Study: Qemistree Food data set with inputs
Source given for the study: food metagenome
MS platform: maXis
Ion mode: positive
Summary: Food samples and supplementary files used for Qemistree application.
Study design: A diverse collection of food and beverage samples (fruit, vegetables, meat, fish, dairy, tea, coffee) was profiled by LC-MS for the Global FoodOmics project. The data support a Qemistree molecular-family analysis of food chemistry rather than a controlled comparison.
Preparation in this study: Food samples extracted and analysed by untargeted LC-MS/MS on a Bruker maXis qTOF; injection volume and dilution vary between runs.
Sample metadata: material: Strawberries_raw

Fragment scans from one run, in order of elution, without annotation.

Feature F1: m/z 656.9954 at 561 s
mz,intensity
117.0928,50
175.1356,33
233.1779,20
313.2032,25
331.2144,28
371.2468,16
389.2568,85
447.2997,100
448.3016,21
505.3419,87
506.3457,18
563.3846,64
564.3874,16
621.4274,44

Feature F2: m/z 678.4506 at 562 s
mz,intensity
117.0934,7
137.1066,6
174.0770,7
175.1370,4
203.0973,5
232.1164,3
261.1404,4
280.2663,4
290.1578,6
337.1115,5
365.1118,6
365.1479,6
664.6377,3
678.4523,100

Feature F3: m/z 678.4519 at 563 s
mz,intensity
117.0917,9
174.0748,11
175.1364,12
203.0980,10
233.1140,5
233.1774,5
263.2365,5
280.2662,5
290.1590,6
337.1045,5
365.1407,10
389.2682,5
483.2389,5
678.4510,100

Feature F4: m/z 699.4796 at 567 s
mz,intensity
175.1351,2
184.0750,20
185.0782,1
186.1258,1
390.2553,1
447.2961,3
448.3094,1
505.3382,2
563.3835,3
564.3812,2
573.4837,2
575.5081,1
670.9577,1
699.4817,100

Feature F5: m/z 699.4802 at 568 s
mz,intensity
117.0910,1
184.0749,7
233.1759,1
389.2531,2
447.2988,2
448.3025,1
505.3379,3
506.3440,1
563.3821,1
575.5024,1
621.4130,1
622.4144,1
679.4430,1
699.4794,100

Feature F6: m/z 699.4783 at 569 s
mz,intensity
117.0919,1
175.1351,1
184.0757,1
233.1762,1
331.2123,1
389.2525,2
447.2949,3
448.2962,1
505.3382,2
506.3408,1
563.3790,2
621.4186,1
679.4629,1
699.4786,100

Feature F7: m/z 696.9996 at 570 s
mz,intensity
117.0911,57
157.1044,40
175.1339,53
186.1252,37
313.2003,29
331.2083,36
389.2516,81
447.2963,88
448.2953,35
505.3387,100
506.3420,28
563.3768,78
621.4223,61
679.4625,41

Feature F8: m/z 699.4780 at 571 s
mz,intensity
117.0916,1
175.1338,1
186.1247,1
233.1761,1
331.2108,1
389.2535,2
447.2948,2
448.2985,1
505.3351,2
563.3790,2
564.3784,1
621.4188,1
679.4593,1
699.4777,100

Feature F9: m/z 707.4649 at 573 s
mz,intensity
108.0866,7
117.0912,5
157.1234,6
174.0738,9
175.1335,4
203.0938,5
204.0913,3
232.1126,5
233.1772,7
261.1354,7
365.1051,6
447.3052,4
661.4564,3
707.4643,100

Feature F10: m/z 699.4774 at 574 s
mz,intensity
117.0914,1
175.1343,1
186.1246,1
313.2009,1
331.2117,1
389.2525,2
447.2947,2
448.3006,1
505.3361,2
506.3384,1
563.3770,1
621.4192,1
679.4600,1
699.4775,100

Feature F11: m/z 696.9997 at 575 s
mz,intensity
117.0915,57
157.1041,25
175.1331,37
313.2005,31
331.2106,30
389.2519,91
447.2933,100
448.2968,27
505.3378,100
506.3396,24
563.3796,71
564.3845,25
621.4194,67
679.4603,45

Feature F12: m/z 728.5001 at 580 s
mz,intensity
117.0927,1
184.0772,1
280.2678,2
389.2527,2
447.2923,2
505.3348,2
506.3408,1
552.5009,4
553.5084,1
563.3794,2
570.5098,2
621.4234,1
679.4581,1
728.4982,100
